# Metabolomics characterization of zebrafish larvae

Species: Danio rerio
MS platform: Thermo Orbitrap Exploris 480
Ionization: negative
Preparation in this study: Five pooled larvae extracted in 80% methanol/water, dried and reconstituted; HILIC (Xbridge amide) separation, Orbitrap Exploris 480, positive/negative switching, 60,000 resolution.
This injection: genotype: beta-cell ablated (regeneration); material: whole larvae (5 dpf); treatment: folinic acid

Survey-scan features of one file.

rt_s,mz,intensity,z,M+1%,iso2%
519,764.326,1.1e5,1,8,-
519,763.824,6.7e4,-,-,-
520,93.009,2.3e5,1,3,-
520,112.986,1.8e5,-,-,-
521,83.025,1.9e5,-,-,-
521,223.020,6.6e4,-,-,-
522,98.025,1.3e5,-,-,-
525,103.015,1.6e5,-,-,-
526,85.004,5.5e5,-,-,-
526,232.979,6.2e4,-,-,-
526,75.009,2.5e5,-,-,-
526,117.019,6.5e4,-,-,-
527,89.024,1.6e5,-,-,-
527,112.052,1.4e5,-,-,-
527,117.046,1.1e5,-,-,-
531,126.965,3.5e5,-,-,-
531,83.025,2.7e5,-,-,-
531,75.009,2.6e5,-,-,-
531,98.025,2.2e5,-,-,-
531,120.032,1.8e5,1,6,8
531,88.004,1.1e5,-,-,-
531,84.009,9.1e4,-,-,-
531,80.002,6.5e4,-,-,-
531,72.993,5.3e4,-,-,-
532,112.986,1.7e5,-,-,-
532,78.959,8.3e4,-,-,-
532,99.006,6.8e4,-,-,-
533,85.004,3.8e5,-,-,-
535,75.009,2.0e5,-,-,-
535,121.030,1.9e5,-,-,-
535,101.024,1.1e5,-,-,-
536,116.929,1.7e5,-,-,-
536,485.069,5.5e4,1,30,-
538,83.025,1.6e5,-,-,-
538,101.024,1.1e5,-,-,-
538,236.953,8.6e4,-,-,-
538,272.883,7.3e4,-,-,-
538,196.994,6.8e4,-,-,-
538,232.925,6.0e4,-,-,-
540,216.135,6.8e4,-,-,-
541,96.970,5.1e5,-,-,-
542,202.089,7.9e4,-,-,-
542,202.091,7.6e4,-,-,-
543,126.965,3.6e5,-,-,-
543,75.009,2.8e5,-,-,-
543,187.001,5.4e4,-,-,-
544,194.947,1.7e5,-,-,-
544,322.955,1.0e5,-,-,-
544,292.924,6.2e4,-,-,-
544,294.903,5.5e4,-,-,-
544,392.880,5.1e4,-,-,-
544,420.932,1.1e5,-,-,-
544,224.978,6.3e4,-,-,-
544,574.819,5.1e4,-,-,-
545,98.025,2.3e5,-,-,-
545,106.041,9.2e4,-,-,-
545,109.041,5.5e4,-,-,-
545,86.025,5.2e4,-,-,-
546,435.951,5.0e4,-,-,-
546,93.009,1.8e5,-,-,-
547,156.984,3.7e5,-,-,-
548,92.011,9.7e4,-,-,-
548,156.982,4.6e5,-,-,-
548,156.999,4.6e5,-,-,-
548,156.997,4.3e5,-,-,-
548,126.965,3.8e5,-,-,-
548,143.978,2.8e5,-,-,-
548,157.002,2.0e5,-,-,-
548,339.924,1.9e5,-,-,-
548,129.955,1.6e5,-,-,-
548,410.909,1.4e5,-,-,-
548,226.937,1.1e5,-,-,-
548,157.043,8.6e4,-,-,-
548,296.919,7.9e4,-,-,-
548,156.941,7.7e4,-,-,-
548,145.969,7.5e4,-,-,-
548,241.948,7.3e4,-,-,-
548,518.909,6.4e4,-,-,-
548,156.976,6.1e4,-,-,-
548,126.955,6.0e4,-,-,-
548,423.886,6.0e4,-,-,-
548,342.925,5.4e4,-,-,-
548,130.958,5.1e4,-,-,-
549,408.911,5.9e5,-,-,-
549,454.918,4.8e5,-,-,-
549,324.914,4.6e5,-,-,-
549,422.891,4.6e5,-,-,-
549,336.971,4.4e5,-,-,-
549,629.860,4.2e5,1,11,47
549,434.948,4.0e5,-,-,-
549,310.934,4.0e5,-,-,-
549,552.897,3.7e5,1,13,-
549,506.888,3.7e5,1,8,54
549,686.811,3.6e5,1,12,58
549,650.875,3.4e5,-,-,-
549,828.814,2.7e5,1,42,53
549,784.788,2.6e5,1,24,65
549,356.940,2.5e5,-,-,-
549,520.868,2.5e5,1,22,47
549,321.914,2.3e5,-,-,-
549,532.925,2.1e5,-,-,-
549,618.844,2.1e5,1,24,42
549,727.838,1.8e5,-,-,-
549,588.834,1.7e5,-,-,-
549,748.849,1.7e5,-,-,-
549,630.902,1.7e5,-,-,-
549,419.891,1.6e5,-,-,-
549,825.816,1.4e5,-,-,-
549,882.765,1.4e5,-,-,-
549,604.865,1.4e5,-,-,-
549,71.876,1.4e5,-,-,-
549,424.889,1.3e5,-,-,-
549,394.895,1.3e5,-,-,-
549,440.902,1.3e5,-,-,-
549,452.902,1.2e5,-,-,-
549,846.828,1.2e5,-,-,-
549,734.835,1.2e5,-,-,-
549,330.880,1.2e5,-,-,-
549,716.821,1.1e5,-,-,-
549,538.880,1.1e5,-,-,-
549,517.868,1.1e5,-,-,-
549,428.857,1.1e5,-,-,-
549,672.795,1.1e5,-,-,-
549,492.873,1.0e5,-,-,-
549,615.845,9.5e4,-,-,-
549,312.933,8.9e4,-,-,-
549,884.762,8.4e4,-,-,-
549,526.833,8.0e4,-,-,-
549,606.863,7.9e4,-,-,-
549,636.860,7.7e4,-,-,-
549,814.799,7.5e4,-,-,-
549,827.813,7.2e4,-,-,-
549,729.836,6.7e4,-,-,-
549,728.879,6.7e4,-,-,-
549,772.769,6.3e4,-,-,-
549,674.794,6.0e4,-,-,-
549,318.914,6.0e4,-,-,-
549,718.820,5.5e4,-,-,-
549,325.909,5.3e4,-,-,-
549,624.810,5.3e4,-,-,-
550,158.995,4.5e5,-,-,-
550,125.960,4.1e5,-,-,-
550,122.960,2.6e5,-,-,-
550,237.953,2.4e5,-,-,-
550,74.025,7.5e4,-,-,-
550,144.979,7.1e4,-,-,-
550,258.964,5.4e4,-,-,-
551,354.929,5.8e4,-,-,-
551,203.056,5.0e4,-,-,-
553,326.912,1.1e5,-,-,-
553,770.772,9.0e4,-,-,-
553,408.875,6.0e4,-,-,-
553,157.005,6.4e4,-,-,-
556,119.035,5.1e5,-,-,-
556,83.025,2.6e5,-,-,-
556,120.032,2.4e5,-,-,-
556,93.021,1.6e5,-,-,-
556,112.052,1.4e5,-,-,-
556,106.041,9.4e4,-,-,-
556,95.025,8.6e4,-,-,-
556,97.041,7.6e4,-,-,-
556,202.091,7.0e4,-,-,-
557,85.004,4.2e5,-,-,-
557,75.009,3.1e5,-,-,-
557,89.024,1.2e5,-,-,-
557,92.011,8.9e4,-,-,-
557,111.020,6.2e4,-,-,-
559,408.911,4.3e5,-,-,-
559,201.017,3.5e5,1,5,-
559,96.970,3.3e5,-,-,-
559,156.984,2.7e5,1,11,-
559,194.947,2.5e5,-,-,-
559,506.889,2.2e5,-,-,-
559,201.026,1.5e5,-,-,-
559,394.896,1.4e5,-,-,-
559,255.233,1.4e5,1,14,-
559,410.909,1.3e5,-,-,-
559,114.980,1.2e5,-,-,-
559,296.919,1.2e5,-,-,-
559,158.970,1.1e5,-,-,-
559,292.924,9.6e4,-,-,-
559,115.040,8.8e4,-,-,-
559,294.903,8.7e4,-,-,-
559,392.880,8.0e4,-,-,-
559,390.901,7.8e4,-,-,-
559,212.957,7.6e4,-,-,-
559,428.857,7.3e4,-,-,-
559,574.819,7.0e4,-,-,-
559,176.936,5.2e4,-,-,-
560,202.069,6.4e4,-,-,-
561,187.001,6.9e4,-,-,-
562,121.030,2.2e5,-,-,-
562,93.009,1.6e5,-,-,-
564,155.002,4.3e5,-,-,-
564,96.970,3.7e5,-,-,-
564,418.974,3.0e5,1,12,12
564,154.062,2.8e5,1,8,-
564,322.955,2.7e5,-,-,-
564,434.948,2.5e5,-,-,-
564,217.003,2.1e5,-,-,-
564,224.978,1.8e5,-,-,-
564,420.932,1.2e5,-,-,-
564,179.038,1.1e5,-,-,-
564,294.961,1.1e5,-,-,-
564,376.964,8.2e4,-,-,-
564,221.031,8.0e4,-,-,-
564,172.958,7.5e4,-,-,-
564,203.056,7.1e4,-,-,-
564,516.951,7.0e4,-,-,-
564,392.938,6.8e4,-,-,-
564,502.936,6.5e4,-,-,-
564,240.992,6.1e4,-,-,-
564,308.940,5.6e4,-,-,-
565,112.986,2.0e5,-,-,-
565,404.958,1.4e5,-,-,-
565,85.004,3.7e5,-,-,-
565,98.025,2.2e5,-,-,-
565,202.069,5.7e4,-,-,-
565,113.036,5.5e4,-,-,-
568,345.016,1.7e5,-,-,-
568,500.977,1.7e5,-,-,-
568,360.990,1.6e5,-,-,-
568,217.003,1.2e5,-,-,-
568,265.075,8.6e4,-,-,-
568,486.962,7.9e4,-,-,-
568,442.992,7.3e4,-,-,-
568,485.003,5.2e5,-,-,-
568,109.986,3.8e5,-,-,-
568,112.986,3.8e5,-,-,-
568,388.030,2.6e5,-,-,-
568,96.970,2.5e5,-,-,-
568,567.006,2.4e5,1,18,-
568,178.973,1.5e5,-,-,-
568,278.987,1.3e5,-,-,-
568,582.980,1.1e5,-,-,-
568,307.028,1.0e5,-,-,-
568,427.019,9.3e4,-,-,-
568,664.983,6.1e4,-,-,-
568,456.018,5.7e4,-,-,-
568,458.967,5.5e4,-,-,-
569,120.032,2.0e5,-,-,-
569,141.009,1.7e5,-,-,-
569,141.023,1.6e5,-,-,-
569,141.026,6.0e4,-,-,-
571,99.006,3.5e5,-,-,-
571,106.986,1.5e5,-,-,-
572,485.003,5.7e5,1,15,9
572,388.985,5.5e5,-,-,-
572,306.981,5.3e5,-,-,-
572,185.043,5.1e5,1,5,-
572,127.997,4.6e5,-,-,-
572,551.032,4.0e5,1,17,-
572,276.992,3.9e5,1,5,34
572,358.995,3.7e5,1,8,43
572,181.009,3.6e5,1,7,-
572,470.988,3.3e5,-,-,-
572,537.017,3.0e5,1,17,-
572,263.013,2.9e5,-,-,-
572,206.005,2.8e5,-,-,-
572,567.006,2.7e5,-,-,-
572,119.035,2.7e5,-,-,-
572,345.016,2.6e5,-,-,-
572,552.991,2.0e5,-,-,-
572,418.974,2.0e5,-,-,-
572,178.973,1.9e5,-,-,-
572,440.998,1.7e5,-,-,-
572,633.035,1.6e5,1,19,-
572,288.008,1.5e5,-,-,-
572,194.989,1.5e5,-,-,-
572,500.977,1.3e5,-,-,-
572,427.019,1.3e5,-,-,-
572,634.993,1.3e5,-,-,-
572,619.020,1.2e5,-,-,-
572,374.969,1.2e5,-,-,-
572,282.958,1.2e5,-,-,-
572,442.992,1.1e5,-,-,-
572,649.009,1.1e5,-,-,-
572,456.972,1.1e5,-,-,-
572,267.046,1.1e5,-,-,-
572,260.976,9.4e4,-,-,-
572,292.966,9.2e4,-,-,-
572,331.000,9.0e4,-,-,-
572,113.981,8.8e4,-,-,-
572,210.000,8.3e4,-,-,-
572,349.049,8.2e4,-,-,-
572,538.975,7.9e4,-,-,-
572,166.994,7.7e4,-,-,-
572,523.001,7.6e4,1,16,66
572,582.980,7.4e4,-,-,-
572,410.987,7.4e4,-,-,-
572,299.006,6.8e4,-,-,-
572,590.966,6.8e4,-,-,-
572,248.997,6.6e4,-,-,-
572,370.011,6.5e4,-,-,-
572,568.964,6.5e4,-,-,-
572,431.053,6.4e4,-,-,-
572,508.964,6.4e4,-,-,-
572,236.065,6.3e4,-,-,-
572,364.961,6.2e4,-,-,-
572,509.022,6.1e4,-,-,-
572,303.982,5.8e4,-,-,-
572,715.038,5.6e4,-,-,-
572,168.028,5.5e4,-,-,-
572,492.991,5.5e4,-,-,-
572,701.023,5.4e4,-,-,-
572,344.979,5.3e4,-,-,-
572,428.977,5.3e4,-,-,-
572,264.971,5.3e4,-,-,-
572,346.974,5.2e4,-,-,-
572,620.979,5.1e4,-,-,-
572,110.981,5.1e4,-,-,-
572,413.003,5.1e4,-,-,-
572,298.932,5.1e4,-,-,-
572,221.031,2.2e5,-,-,-
572,179.038,1.9e5,-,-,-
572,265.075,1.4e5,-,-,-
572,376.964,5.9e4,-,-,-
574,99.006,2.7e5,-,-,-
574,171.027,1.9e5,-,-,-
574,119.017,6.5e4,-,-,-
575,109.986,2.4e5,-,-,-
576,85.004,3.4e5,-,-,-
576,98.025,1.2e5,-,-,-
576,92.011,6.6e4,-,-,-
578,83.025,1.5e5,-,-,-
580,103.015,9.9e4,-,-,-
581,202.090,6.6e4,-,-,-
585,202.089,6.9e4,-,-,-
588,96.970,3.3e5,-,-,-
588,112.986,1.6e5,-,-,-
588,98.025,1.0e5,-,-,-
591,85.004,2.7e5,-,-,-
592,120.032,1.7e5,-,-,-
592,75.009,1.3e5,-,-,-
596,96.970,5.5e5,-,-,-
596,119.035,3.4e5,-,-,-
596,121.030,2.1e5,-,-,-
596,83.025,1.4e5,-,-,-
596,116.929,1.4e5,-,-,-
596,112.052,1.2e5,-,-,-
596,101.024,1.1e5,-,-,-
596,88.004,1.0e5,-,-,-
596,78.959,5.3e4,-,-,-
597,112.986,1.9e5,-,-,-
597,98.025,8.9e4,-,-,-
600,75.009,2.2e5,-,-,-
600,98.025,1.4e5,-,-,-
603,126.965,3.7e5,-,-,-
604,85.004,2.0e5,1,6,-
605,85.004,4.7e5,1,2,-
606,121.030,2.2e5,-,-,-
606,124.002,1.8e5,-,-,-
608,126.965,3.6e5,-,-,-
608,119.035,2.4e5,-,-,-
608,116.929,1.6e5,-,-,-
609,96.970,3.9e5,-,-,-
611,120.032,2.0e5,-,-,-
611,85.004,2.8e5,-,-,-
611,93.021,1.1e5,-,-,-
612,75.009,1.2e5,-,-,-
614,116.929,1.6e5,-,-,-
615,202.091,6.6e4,-,-,-
619,93.009,1.6e5,-,-,-
621,116.929,2.0e5,-,-,-
621,120.032,1.8e5,-,-,-
621,93.021,9.3e4,-,-,-
621,485.069,6.5e4,-,-,-
623,98.025,1.1e5,-,-,-
625,126.965,4.2e5,-,-,-
625,93.009,1.1e5,-,-,-
626,83.025,3.0e5,-,-,-
626,75.009,2.5e5,-,-,-
626,84.009,8.1e4,-,-,-
626,106.041,6.5e4,-,-,-
626,113.036,6.5e4,-,-,-
626,109.041,5.9e4,-,-,-
626,90.020,5.6e4,-,-,-
627,121.030,1.9e5,-,-,-
628,116.929,2.3e5,-,-,-
630,94.981,1.1e5,-,-,-
633,116.929,4.1e5,-,-,-
633,98.025,1.4e5,-,-,-
633,103.015,1.3e5,-,-,-
633,88.004,8.9e4,-,-,-
633,117.019,6.3e4,-,-,-
633,103.004,5.6e4,-,-,-
634,126.965,4.2e5,-,-,-
634,124.002,2.8e5,-,-,-
634,112.986,3.2e5,1,5,4
634,174.947,1.4e5,-,-,-
634,156.001,1.1e5,-,-,-
634,78.959,7.1e4,-,-,-
635,142.975,1.8e5,-,-,-
635,109.986,5.1e4,-,-,-
636,131.083,1.7e5,1,9,-
636,112.052,1.7e5,-,-,-
636,119.017,1.1e5,-,-,-
636,243.075,9.5e4,-,-,-
636,85.004,4.0e5,-,-,-
636,152.109,2.4e5,-,-,-
